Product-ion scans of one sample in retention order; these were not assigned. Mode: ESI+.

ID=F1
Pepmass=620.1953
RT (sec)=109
peak	mass/charge	int
1	199.0792	38
2	229.0942	46
3	236.1279	36
4	261.1872	40
5	272.0740	44
6	296.1230	45
7	316.0319	34
8	361.2307	72
9	384.1302	36
10	385.1234	37
11	386.1136	100
12	411.0319	39
13	506.1542	44
14	571.1238	38

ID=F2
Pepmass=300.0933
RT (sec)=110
peak	mass/charge	int
1	137.0944	24
2	147.0461	18
3	163.1430	18
4	175.0403	100
5	181.1219	16
6	187.0473	20
7	209.1128	16
8	213.0544	17
9	223.0192	17
10	229.0885	22
11	231.1018	60
12	256.0721	24
13	285.1160	15
14	293.0907	16

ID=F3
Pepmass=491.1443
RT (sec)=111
peak	mass/charge	int
1	229.0859	14
2	230.0898	4
3	243.1014	12
4	244.1060	4
5	245.1180	9
6	251.0681	23
7	259.0985	9
8	260.0989	12
9	265.0837	100
10	266.0884	12
11	267.0987	19
12	269.0806	5
13	386.1075	9

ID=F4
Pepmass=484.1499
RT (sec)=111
peak	mass/charge	int
1	189.0533	12
2	205.0495	9
3	213.0545	5
4	217.0497	7
5	229.0483	12
6	229.0863	28
7	243.1024	10
8	251.0695	15
9	252.0692	7
10	253.0756	6
11	259.0969	100
12	260.0984	26
13	275.0753	5
14	370.0872	6

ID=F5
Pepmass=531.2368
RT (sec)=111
peak	mass/charge	int
1	81.0176	15
2	151.1542	14
3	203.1794	19
4	229.0837	17
5	243.1707	22
6	259.0946	100
7	293.1052	14
8	303.1913	58
9	313.0988	15
10	369.1079	16
11	370.0692	21
12	378.0793	16
13	387.1143	17
14	400.0918	14

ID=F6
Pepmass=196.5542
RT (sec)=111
peak	mass/charge	int
1	130.0418	8
2	143.0246	15
3	152.0318	35
4	155.0832	9
5	156.0920	18
6	161.0358	58
7	167.0878	12
8	170.0405	100
9	172.0382	10
10	179.0470	27
11	179.0684	15
12	182.0524	17
13	182.2181	8
14	193.0555	23

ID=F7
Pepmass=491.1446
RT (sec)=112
peak	mass/charge	int
1	229.0869	11
2	230.0878	5
3	243.1025	6
4	245.1184	9
5	251.0668	22
6	259.0971	13
7	260.0997	12
8	265.0844	100
9	266.0873	9
10	267.0999	15
11	269.0810	5
12	283.0985	3
13	386.1134	4

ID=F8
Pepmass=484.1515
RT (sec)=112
peak	mass/charge	int
1	131.0472	5
2	189.0525	7
3	205.0498	7
4	217.0497	6
5	229.0490	13
6	229.0871	30
7	230.0925	6
8	243.1014	15
9	251.0716	10
10	252.0734	11
11	253.0720	7
12	259.0966	100
13	260.0984	13
14	369.1048	9

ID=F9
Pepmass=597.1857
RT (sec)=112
peak	mass/charge	int
1	213.0576	30
2	229.0835	29
3	243.0651	38
4	257.0644	41
5	273.0821	30
6	274.0860	28
7	283.0961	33
8	337.0954	39
9	349.1449	38
10	351.1419	29
11	369.1013	32
12	372.1067	30
13	379.1178	100
14	484.1472	64

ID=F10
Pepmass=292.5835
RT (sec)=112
peak	mass/charge	int
1	251.0682	100
2	252.0721	13
3	269.0791	22
4	270.0834	4

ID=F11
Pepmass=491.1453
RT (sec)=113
peak	mass/charge	int
1	187.0370	5
2	189.0509	6
3	229.0853	15
4	230.0868	5
5	243.1036	8
6	245.1175	11
7	251.0683	28
8	259.0972	18
9	260.0997	17
10	265.0840	100
11	266.0884	10
12	267.1011	19
13	269.0816	6
14	386.1014	7

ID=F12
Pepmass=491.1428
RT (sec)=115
peak	mass/charge	int
1	229.0872	13
2	230.0889	7
3	243.1032	9
4	244.1060	3
5	245.1206	5
6	251.0685	18
7	259.0957	8
8	260.1020	11
9	265.0843	100
10	266.0878	11
11	267.0995	16
12	269.0808	6
13	386.1117	9

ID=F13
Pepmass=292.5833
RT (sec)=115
peak	mass/charge	int
1	251.0691	100
2	252.0721	11
3	269.0760	11

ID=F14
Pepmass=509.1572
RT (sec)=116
peak	mass/charge	int
1	251.0681	52
2	252.0708	8
3	265.0855	15
4	266.0817	4
5	267.0980	5
6	269.0785	11
7	281.0782	100
8	282.0811	15
9	299.0913	21
10	300.0925	7

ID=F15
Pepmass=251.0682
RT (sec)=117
peak	mass/charge	int
1	114.9857	2
2	122.0707	2
3	133.9337	1
4	140.9872	1
5	144.0231	2
6	193.0821	1
7	195.0670	3
8	209.0347	1
9	217.2053	2
10	223.0929	1
11	230.0952	1
12	231.8679	1
13	239.0582	1
14	251.0683	100

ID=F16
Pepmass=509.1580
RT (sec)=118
peak	mass/charge	int
1	251.0690	64
2	252.0740	10
3	253.0748	3
4	265.0844	25
5	266.0810	3
6	267.0998	4
7	269.0790	13
8	281.0793	100
9	282.0842	17
10	299.0899	16

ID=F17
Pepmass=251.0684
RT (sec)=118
peak	mass/charge	int
1	97.9941	1
2	107.0474	2
3	119.0161	1
4	120.9875	2
5	135.1081	2
6	153.0534	3
7	173.0977	2
8	196.0734	2
9	209.0786	3
10	216.0282	2
11	227.0340	2
12	235.0578	1
13	237.0551	3
14	251.0692	100

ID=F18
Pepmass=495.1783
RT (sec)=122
peak	mass/charge	int
1	251.0688	33
2	252.0728	5
3	265.0852	100
4	266.0862	18
5	267.0992	31
6	268.1017	4
7	269.0811	7
8	285.1114	5

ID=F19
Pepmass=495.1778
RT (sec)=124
peak	mass/charge	int
1	251.0678	30
2	252.0698	6
3	265.0839	100
4	266.0852	16
5	267.1002	28
6	268.1037	6
7	269.0806	8
8	285.1121	5

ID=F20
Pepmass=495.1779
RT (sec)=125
peak	mass/charge	int
1	251.0699	27
2	252.0712	4
3	265.0841	100
4	266.0883	10
5	267.0997	29
6	268.1027	4
7	269.0786	5

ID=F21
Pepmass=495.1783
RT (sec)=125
peak	mass/charge	int
1	251.0683	45
2	252.0731	8
3	265.0834	100
4	266.0879	18
5	267.1003	35
6	268.1049	6
7	269.0764	3
8	285.1094	4

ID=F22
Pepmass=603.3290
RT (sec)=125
peak	mass/charge	int
1	81.0317	13
2	125.0573	24
3	183.0942	5
4	243.1733	40
5	281.0797	19
6	343.2196	5
7	345.1985	5
8	345.2416	100
9	346.2426	23
10	349.1427	30
11	350.1462	6
12	378.1027	4
13	491.1378	5
14	491.6584	5

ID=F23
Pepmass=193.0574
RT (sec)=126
peak	mass/charge	int
1	125.0244	21
2	133.0449	23
3	143.0249	60
4	147.9262	23
5	152.0316	29
6	160.0155	28
7	161.0380	99
8	164.9409	38
9	170.0409	98
10	172.0367	24
11	179.0514	36
12	182.0498	31
13	185.0615	32
14	193.0560	100

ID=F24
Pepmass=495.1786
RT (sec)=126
peak	mass/charge	int
1	251.0696	37
2	252.0725	4
3	265.0836	100
4	266.0874	16
5	267.0996	39
6	268.1023	8
7	269.0806	6
8	285.1112	6

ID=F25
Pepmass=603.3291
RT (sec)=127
peak	mass/charge	int
1	81.0314	29
2	125.0568	25
3	243.1719	28
4	244.1773	6
5	259.0886	5
6	267.0359	5
7	281.0830	7
8	299.0848	6
9	345.2420	100
10	346.2451	25
11	349.1412	33
12	386.1085	11
13	491.1371	7
14	492.1487	5

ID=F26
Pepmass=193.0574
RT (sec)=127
peak	mass/charge	int
1	115.0345	26
2	128.0596	27
3	134.0192	21
4	135.0454	36
5	147.0230	22
6	148.0428	25
7	152.0318	58
8	158.0924	19
9	160.0151	23
10	161.0350	96
11	170.0426	100
12	179.0432	46
13	186.8154	20
14	187.0638	47

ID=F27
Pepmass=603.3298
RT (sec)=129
peak	mass/charge	int
1	81.0308	10
2	125.0573	16
3	183.1030	16
4	203.1845	8
5	229.0867	11
6	243.1734	47
7	244.1760	16
8	281.0750	14
9	343.2208	9
10	345.2398	100
11	346.2445	28
12	349.1411	54
13	386.1093	19
14	491.1414	10

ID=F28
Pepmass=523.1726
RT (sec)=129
peak	mass/charge	int
1	217.0478	4
2	245.1246	4
3	259.0996	10
4	265.0841	100
5	266.0878	19
6	267.1000	21
7	268.0970	4
8	281.0796	77
9	282.0775	14
10	299.0880	10
11	303.0488	4
12	371.1005	6
13	409.1263	4
14	521.1422	5

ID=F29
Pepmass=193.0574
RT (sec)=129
peak	mass/charge	int
1	102.9977	12
2	118.0695	16
3	124.0383	15
4	133.0389	16
5	134.0180	13
6	152.0302	36
7	154.9709	15
8	161.0363	100
9	161.1661	13
10	170.0424	43
11	178.0285	36
12	185.0613	12
13	191.0507	12
14	193.0588	49

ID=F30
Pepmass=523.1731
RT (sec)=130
peak	mass/charge	int
1	107.0842	4
2	259.0988	10
3	265.0833	100
4	266.0864	20
5	267.1005	20
6	268.1054	5
7	281.0791	59
8	282.0785	8
9	285.1048	5
10	299.0918	12
11	367.1576	4
12	387.1083	5
13	405.1122	5
14	411.1376	6

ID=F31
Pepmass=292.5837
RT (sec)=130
peak	mass/charge	int
1	251.0689	100
2	252.0715	10
3	269.0789	22

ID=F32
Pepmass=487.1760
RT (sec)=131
peak	mass/charge	int
1	189.0536	10
2	229.0498	7
3	229.0860	25
4	243.1016	21
5	245.1164	6
6	259.0971	100
7	260.0999	23
8	261.1046	5
9	379.1284	3
10	386.1103	5

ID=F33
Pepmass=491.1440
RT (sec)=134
peak	mass/charge	int
1	229.0836	11
2	243.1003	14
3	245.1169	8
4	251.0685	23
5	252.0734	5
6	259.0984	25
7	260.0984	15
8	261.1031	4
9	265.0848	100
10	266.0873	11
11	267.0995	15
12	269.0830	4
13	386.1087	7
14	387.1078	4

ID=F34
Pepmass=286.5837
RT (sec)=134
peak	mass/charge	int
1	183.0825	11
2	187.0378	12
3	213.0543	18
4	214.0605	10
5	229.0863	40
6	230.0487	9
7	248.0631	15
8	255.7234	11
9	257.0764	33
10	258.0647	9
11	266.0690	50
12	266.1045	9
13	266.2247	10
14	275.0777	100

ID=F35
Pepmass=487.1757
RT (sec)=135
peak	mass/charge	int
1	189.0555	4
2	205.0519	4
3	213.0533	4
4	227.0728	4
5	229.0538	6
6	229.0867	27
7	230.0872	3
8	243.1021	19
9	245.1166	11
10	259.0970	100
11	260.0973	15

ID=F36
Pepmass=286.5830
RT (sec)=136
peak	mass/charge	int
1	152.0314	6
2	168.0555	5
3	175.0377	8
4	183.0790	8
5	211.0798	6
6	229.0888	81
7	243.1049	8
8	256.0438	6
9	257.0666	11
10	261.8244	6
11	266.0705	30
12	266.2201	6
13	275.0742	100
14	285.0427	11

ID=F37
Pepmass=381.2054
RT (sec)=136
peak	mass/charge	int
1	215.0346	18
2	229.0486	16
3	229.0858	50
4	230.0913	15
5	257.0725	21
6	266.0686	38
7	271.0925	36
8	276.0770	15
9	285.0500	16
10	303.0602	15
11	313.1435	92
12	314.1478	48
13	362.1018	30
14	371.1063	100

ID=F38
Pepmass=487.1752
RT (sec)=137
peak	mass/charge	int
1	189.0553	9
2	201.0540	7
3	205.0507	6
4	213.0574	7
5	217.0472	4
6	227.0724	4
7	229.0506	8
8	229.0876	32
9	243.1014	15
10	245.1168	10
11	259.0964	100
12	260.1003	23
13	370.1015	3
14	371.1039	4

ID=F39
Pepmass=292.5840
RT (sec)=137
peak	mass/charge	int
1	251.0686	100
2	252.0710	15
3	269.0796	24

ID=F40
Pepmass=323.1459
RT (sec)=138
peak	mass/charge	int
1	185.0585	5
2	201.1748	5
3	203.0367	5
4	211.0709	9
5	239.0710	7
6	255.0632	7
7	269.1197	12
8	271.0901	8
9	281.0791	100
10	282.0874	30
11	290.0805	11
12	299.0913	20
13	311.0983	7
14	323.1486	26

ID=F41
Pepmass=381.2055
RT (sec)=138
peak	mass/charge	int
1	109.1060	8
2	173.0974	6
3	229.0923	8
4	242.9971	9
5	248.0635	10
6	257.0614	16
7	265.0163	6
8	266.0813	6
9	275.0748	16
10	285.0254	6
11	313.1465	100
12	314.1487	15
13	362.1022	10
14	371.1052	58

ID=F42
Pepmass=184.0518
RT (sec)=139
peak	mass/charge	int
1	97.9716	33
2	113.9628	32
3	125.0861	26
4	128.9506	43
5	141.9608	99
6	143.0242	27
7	152.0322	27
8	159.9677	96
9	160.0413	27
10	161.0341	66
11	177.9839	28
12	178.0575	50
13	179.0442	48
14	182.0521	100

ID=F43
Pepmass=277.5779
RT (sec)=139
peak	mass/charge	int
1	156.0432	29
2	158.0328	18
3	160.0895	18
4	170.0445	17
5	185.0596	27
6	193.0661	21
7	213.0546	22
8	228.0670	19
9	250.9663	19
10	257.0662	32
11	266.0729	99
12	273.0800	47
13	275.0748	100
14	276.0769	18

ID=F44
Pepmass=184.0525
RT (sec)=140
peak	mass/charge	int
1	123.0849	43
2	131.9733	31
3	141.9581	100
4	142.0262	24
5	152.0307	39
6	159.9677	28
7	161.0397	46
8	161.9652	28
9	170.0415	82
10	172.0369	22
11	173.0205	23
12	179.0464	53
13	182.0507	78
14	184.0539	46

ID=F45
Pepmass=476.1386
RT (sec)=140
peak	mass/charge	int
1	214.0593	4
2	229.0862	40
3	230.0903	6
4	245.1174	15
5	246.1209	4
6	251.0693	100
7	252.0706	13
8	266.0714	4
9	269.0779	16
10	371.1051	8
11	380.1097	3

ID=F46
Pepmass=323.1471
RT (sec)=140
peak	mass/charge	int
1	213.0520	5
2	219.1710	6
3	239.0724	6
4	241.0513	6
5	253.0881	8
6	255.0602	7
7	272.0715	12
8	281.0799	100
9	281.2743	6
10	282.0832	18
11	283.0999	6
12	290.0948	5
13	299.0956	20
14	323.1453	24

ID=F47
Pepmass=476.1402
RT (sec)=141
peak	mass/charge	int
1	229.0863	54
2	230.0909	7
3	245.1182	15
4	251.0687	100
5	252.0717	7
6	269.0808	19
7	371.1025	4

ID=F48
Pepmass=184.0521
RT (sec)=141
peak	mass/charge	int
1	97.9696	66
2	113.9623	35
3	141.9572	37
4	146.9632	20
5	152.0327	44
6	159.9713	100
7	161.0380	35
8	165.0324	17
9	169.0226	26
10	170.0427	66
11	173.0481	15
12	179.0506	46
13	181.0561	17
14	182.0529	86

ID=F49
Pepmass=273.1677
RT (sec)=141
peak	mass/charge	int
1	101.0593	5
2	128.0607	5
3	134.9431	6
4	155.0837	5
5	181.0579	5
6	185.0757	5
7	187.0376	5
8	213.0518	5
9	229.0853	19
10	242.8069	7
11	243.0622	5
12	250.0705	5
13	259.1033	5
14	273.1670	100

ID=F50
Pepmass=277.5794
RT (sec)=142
peak	mass/charge	int
1	115.0523	17
2	143.0502	23
3	159.0659	14
4	177.0451	16
5	183.0858	23
6	212.0812	12
7	213.9934	13
8	257.0685	29
9	266.0722	45
10	266.7538	16
11	273.0762	34
12	274.0544	18
13	274.0901	24
14	275.0766	100

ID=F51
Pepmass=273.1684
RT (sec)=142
peak	mass/charge	int
1	129.0701	8
2	139.0126	5
3	150.0308	6
4	185.0569	6
5	186.0533	6
6	196.9888	5
7	198.0645	6
8	229.0865	26
9	231.1375	6
10	237.0770	7
11	256.1390	5
12	264.0735	10
13	265.0768	5
14	273.1662	100

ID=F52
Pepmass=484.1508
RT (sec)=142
peak	mass/charge	int
1	205.0495	6
2	217.0512	5
3	229.0502	11
4	229.0869	25
5	230.0932	6
6	243.1012	18
7	245.1185	7
8	251.0655	8
9	252.0695	10
10	253.0751	7
11	259.0977	100
12	260.0985	15
13	369.1071	6
14	379.1225	5

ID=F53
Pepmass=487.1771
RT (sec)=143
peak	mass/charge	int
1	189.0560	7
2	201.0547	4
3	227.0723	3
4	229.0473	6
5	229.0874	32
6	243.1036	16
7	244.1042	3
8	245.1185	5
9	259.0975	100
10	260.1000	13
11	370.1164	5

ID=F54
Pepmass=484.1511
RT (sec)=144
peak	mass/charge	int
1	213.0557	9
2	217.0502	9
3	229.0510	8
4	229.0868	29
5	243.1002	11
6	244.0766	5
7	251.0674	5
8	252.0713	9
9	253.0766	5
10	259.0960	100
11	260.0990	11
12	269.0826	5
13	371.0975	5
14	379.1078	5

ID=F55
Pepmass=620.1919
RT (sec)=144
peak	mass/charge	int
1	265.1003	39
2	275.0904	61
3	290.0755	38
4	297.0481	50
5	367.0701	39
6	385.1068	42
7	386.1116	38
8	393.2932	61
9	400.9928	39
10	409.1551	45
11	413.9875	42
12	415.9688	51
13	454.1259	40
14	506.1453	100

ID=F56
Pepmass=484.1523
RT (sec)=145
peak	mass/charge	int
1	189.0537	8
2	205.0504	7
3	213.0577	7
4	217.0518	4
5	229.0477	11
6	229.0858	22
7	243.1020	19
8	245.1176	4
9	252.0692	6
10	253.0760	4
11	259.0975	100
12	260.0984	11
13	370.0899	4
14	379.1240	5

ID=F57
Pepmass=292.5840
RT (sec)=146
peak	mass/charge	int
1	251.0686	100
2	252.0721	13
3	269.0806	20

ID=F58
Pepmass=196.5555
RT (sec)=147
peak	mass/charge	int
1	89.9619	7
2	134.0185	10
3	143.0246	21
4	152.0311	58
5	161.0358	66
6	170.0418	100
7	173.0475	18
8	179.0450	28
9	182.0499	12
10	183.0590	7
11	183.0798	5
12	184.0486	9
13	185.0589	8
14	193.0566	36

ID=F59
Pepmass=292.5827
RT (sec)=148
peak	mass/charge	int
1	251.0689	100
2	252.0733	14
3	269.0821	19
4	281.0761	4
5	289.0670	3
6	290.0810	3

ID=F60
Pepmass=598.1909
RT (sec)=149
peak	mass/charge	int
1	81.0312	39
2	229.0856	26
3	243.1715	40
4	337.1011	19
5	345.2405	100
6	349.0520	17
7	369.1056	42
8	370.0858	19
9	378.1287	18
10	380.0903	17
11	405.1301	19
12	476.1381	22
13	483.1563	21
14	484.6553	33

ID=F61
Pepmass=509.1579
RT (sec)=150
peak	mass/charge	int
1	251.0674	52
2	252.0713	8
3	265.0826	23
4	267.0993	4
5	269.0781	11
6	280.1303	4
7	281.0797	100
8	282.0844	20
9	299.0894	17
10	300.0902	4

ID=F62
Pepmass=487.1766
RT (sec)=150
peak	mass/charge	int
1	187.0409	4
2	189.0548	6
3	205.0505	3
4	213.0523	4
5	229.0506	4
6	229.0870	31
7	230.0885	4
8	243.1012	19
9	244.1079	6
10	245.1175	6
11	259.0972	100
12	260.1004	19
13	377.1191	3
14	386.1117	5

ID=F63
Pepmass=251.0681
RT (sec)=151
peak	mass/charge	int
1	75.0438	1
2	92.0480	1
3	107.0472	1
4	114.0563	1
5	121.9297	1
6	145.0477	1
7	163.0254	2
8	177.1247	1
9	195.0633	3
10	222.1816	2
11	231.0966	2
12	237.0726	1
13	240.9057	1
14	251.0685	100

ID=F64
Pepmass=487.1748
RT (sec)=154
peak	mass/charge	int
1	189.0538	7
2	205.0486	10
3	211.0798	5
4	217.0471	4
5	227.0665	5
6	229.0477	12
7	229.0847	26
8	230.0537	3
9	243.0995	12
10	244.0705	3
11	245.1194	9
12	259.0968	100
13	260.0998	24
14	370.0853	4

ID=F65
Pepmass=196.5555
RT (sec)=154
peak	mass/charge	int
1	133.0389	15
2	134.0207	13
3	143.0251	26
4	152.0315	50
5	161.0372	69
6	165.0702	11
7	168.0584	12
8	170.0423	100
9	173.0472	17
10	179.0472	47
11	182.0508	54
12	184.0526	46
13	193.0595	37
14	194.0643	12

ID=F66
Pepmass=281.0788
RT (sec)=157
peak	mass/charge	int
1	90.9761	2
2	108.0876	2
3	111.1156	2
4	154.0634	2
5	165.0914	2
6	169.1339	3
7	211.0731	2
8	218.0278	2
9	226.0804	2
10	241.0919	2
11	259.0753	2
12	265.1839	3
13	272.0730	3
14	281.0804	100

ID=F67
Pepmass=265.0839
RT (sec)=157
peak	mass/charge	int
1	141.0213	14
2	150.0325	9
3	175.0367	10
4	177.0438	7
5	178.9684	8
6	182.0475	7
7	195.0591	13
8	200.0702	13
9	201.0594	12
10	219.0791	11
11	221.0501	9
12	223.0750	7
13	227.0757	7
14	265.0872	100

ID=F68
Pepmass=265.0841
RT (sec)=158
peak	mass/charge	int
1	116.9861	7
2	133.0540	9
3	134.0667	13
4	159.0320	9
5	170.0366	8
6	177.0495	26
7	190.0201	6
8	210.0782	8
9	218.0694	7
10	229.0859	11
11	233.0802	10
12	241.0834	7
13	257.0679	12
14	265.0849	100

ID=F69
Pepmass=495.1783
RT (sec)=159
peak	mass/charge	int
1	251.0679	35
2	252.0770	4
3	265.0843	100
4	266.0871	19
5	267.1002	37
6	268.1053	4
7	269.0782	8
8	285.1087	4

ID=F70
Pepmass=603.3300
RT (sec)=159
peak	mass/charge	int
1	81.0314	33
2	125.0567	26
3	183.0989	11
4	243.1714	26
5	244.1703	5
6	281.0810	14
7	282.0793	5
8	345.2401	100
9	346.2462	26
10	349.1420	45
11	369.1085	6
12	386.1070	12
13	395.1221	6
14	491.1432	5

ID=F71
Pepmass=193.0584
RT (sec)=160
peak	mass/charge	int
1	82.0797	22
2	99.0445	19
3	134.0183	16
4	141.0164	18
5	143.0282	31
6	152.0307	59
7	155.0866	15
8	161.0348	100
9	165.1132	15
10	170.0421	73
11	175.0635	17
12	179.0573	14
13	190.0684	23
14	193.0571	76

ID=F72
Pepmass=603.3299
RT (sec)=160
peak	mass/charge	int
1	81.0311	23
2	125.0579	19
3	213.0541	7
4	229.0870	10
5	243.1717	37
6	244.1756	5
7	248.0600	5
8	281.0835	7
9	345.2414	100
10	346.2464	24
11	347.2425	7
12	349.1418	35
13	386.1122	16
14	387.1037	6

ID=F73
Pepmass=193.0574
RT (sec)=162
peak	mass/charge	int
1	129.0667	59
2	133.0291	30
3	134.0229	57
4	135.0448	69
5	141.0691	29
6	143.0261	44
7	152.0297	73
8	155.0359	27
9	161.0356	100
10	164.9887	27
11	170.0412	79
12	178.0486	31
13	179.0471	89
14	187.0621	37

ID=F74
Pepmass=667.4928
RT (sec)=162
peak	mass/charge	int
1	81.0319	12
2	107.0861	3
3	125.0560	12
4	203.1771	5
5	243.1763	28
6	345.2424	100
7	346.2396	21
8	349.1437	18
9	350.1461	4
10	401.1124	5

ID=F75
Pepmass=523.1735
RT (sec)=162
peak	mass/charge	int
1	107.0865	7
2	245.1217	8
3	259.0984	14
4	260.0992	6
5	265.0851	100
6	266.0864	35
7	267.0379	7
8	267.0995	29
9	268.1039	10
10	281.0792	86
11	282.0792	9
12	299.0872	23
13	406.1206	5
14	411.1250	5

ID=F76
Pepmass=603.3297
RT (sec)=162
peak	mass/charge	int
1	81.0308	16
2	82.0362	4
3	125.0575	15
4	243.1728	33
5	244.1781	7
6	281.0805	12
7	290.0782	4
8	345.2415	100
9	346.2495	21
10	349.1438	28
11	371.1111	4
12	386.1105	7
13	395.1151	4
14	491.1478	4

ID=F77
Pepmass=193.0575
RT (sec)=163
peak	mass/charge	int
1	129.0647	30
2	134.0262	22
3	135.0442	92
4	141.0211	21
5	152.0325	21
6	152.1836	25
7	161.0343	75
8	169.0257	21
9	169.0563	30
10	170.0399	89
11	178.0543	27
12	179.0471	100
13	182.0474	23
14	185.0600	51

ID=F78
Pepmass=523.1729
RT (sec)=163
peak	mass/charge	int
1	163.1506	4
2	229.0882	8
3	259.1072	6
4	265.0829	100
5	266.0874	21
6	267.0985	26
7	280.1245	4
8	281.0791	71
9	295.0963	5
10	299.0909	21
11	387.1143	4
12	405.1237	7
13	406.1285	4
14	420.1425	4

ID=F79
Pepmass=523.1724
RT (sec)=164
peak	mass/charge	int
1	229.0881	7
2	265.0847	100
3	266.0883	14
4	267.1002	32
5	281.0786	64
6	282.0789	7
7	283.0917	4
8	285.1104	3
9	299.0915	12
10	358.1491	3

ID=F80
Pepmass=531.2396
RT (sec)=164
peak	mass/charge	int
1	81.0308	40
2	177.0514	37
3	203.1792	27
4	211.0998	28
5	216.9868	26
6	229.0823	31
7	244.9171	31
8	259.0950	100
9	273.0748	25
10	303.1913	33
11	322.1024	27
12	403.0856	46
13	408.1851	26
14	418.1188	34

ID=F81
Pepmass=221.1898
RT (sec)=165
peak	mass/charge	int
1	109.0987	26
2	120.0918	19
3	135.0687	19
4	135.1180	21
5	141.0214	34
6	147.1179	57
7	148.1292	18
8	159.0336	19
9	161.0434	20
10	163.1508	17
11	176.1494	16
12	179.0483	20
13	203.1787	100
14	221.1871	87

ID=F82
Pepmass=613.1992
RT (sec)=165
peak	mass/charge	int
1	259.0950	25
2	264.0728	26
3	285.0360	28
4	303.0866	24
5	371.6513	23
6	384.1117	100
7	385.1230	28
8	386.1073	62
9	389.0500	22
10	391.1853	22
11	393.1132	33
12	394.1151	39
13	414.1299	23
14	484.6605	27

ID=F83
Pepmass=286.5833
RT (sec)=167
peak	mass/charge	int
1	153.0688	7
2	155.0853	9
3	175.0409	10
4	187.0374	21
5	229.0858	100
6	230.0817	8
7	249.0559	11
8	257.0677	19
9	266.0720	43
10	266.2589	9
11	274.0881	7
12	275.0762	74
13	285.0492	9
14	285.0829	12

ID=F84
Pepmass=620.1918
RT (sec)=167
peak	mass/charge	int
1	226.9517	34
2	229.0840	82
3	257.0724	36
4	259.0997	45
5	287.9492	48
6	294.8469	31
7	345.0766	31
8	361.2257	96
9	365.1014	34
10	386.1120	100
11	401.1173	97
12	432.3204	36
13	507.1636	38
14	571.1325	43

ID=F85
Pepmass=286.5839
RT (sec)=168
peak	mass/charge	int
1	158.0678	9
2	185.0639	10
3	205.0211	13
4	213.0284	9
5	213.0580	14
6	229.0874	100
7	245.9511	11
8	248.0239	10
9	263.0029	11
10	266.0702	64
11	266.2330	14
12	273.0595	19
13	275.0716	66
14	283.0977	11

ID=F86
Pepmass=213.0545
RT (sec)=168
peak	mass/charge	int
1	84.9593	12
2	125.9842	60
3	134.9442	12
4	136.1292	14
5	146.9616	14
6	152.0306	21
7	159.0428	19
8	161.0455	25
9	170.0396	23
10	195.1346	13
11	199.0545	16
12	210.0699	16
13	211.0702	14
14	213.0559	100

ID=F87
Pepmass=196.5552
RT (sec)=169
peak	mass/charge	int
1	106.0245	9
2	134.0236	9
3	143.0243	14
4	152.0300	47
5	155.0854	10
6	161.0355	78
7	169.0637	8
8	170.0408	100
9	179.0464	53
10	179.0706	14
11	182.0494	18
12	183.0907	9
13	184.0489	13
14	193.0613	37

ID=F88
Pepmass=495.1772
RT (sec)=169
peak	mass/charge	int
1	251.0692	39
2	252.0725	6
3	265.0837	100
4	266.0866	17
5	267.1006	29
6	268.1051	4
7	269.0763	5

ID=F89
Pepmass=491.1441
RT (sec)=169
peak	mass/charge	int
1	229.0842	17
2	243.1009	9
3	245.1191	7
4	251.0697	25
5	259.0981	16
6	260.1011	20
7	265.0844	100
8	266.0862	15
9	267.1008	16
10	269.0795	5
11	378.1118	3
12	386.1063	8
13	387.1115	4
14	395.1112	3

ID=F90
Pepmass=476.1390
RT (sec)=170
peak	mass/charge	int
1	229.0861	29
2	230.0887	7
3	245.1158	8
4	246.1216	3
5	251.0684	100
6	252.0717	10
7	269.0784	20
8	371.1006	8

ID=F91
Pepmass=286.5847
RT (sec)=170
peak	mass/charge	int
1	154.0188	8
2	172.0990	8
3	187.0388	10
4	191.0003	6
5	211.0708	13
6	213.0537	15
7	229.0860	76
8	243.1009	7
9	246.9863	6
10	257.0705	6
11	266.0699	61
12	274.0604	12
13	275.0764	100
14	285.0494	21

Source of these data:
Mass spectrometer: maXis 4G
Sample: run type: blank; method: maXis 4G LC-MS
Project: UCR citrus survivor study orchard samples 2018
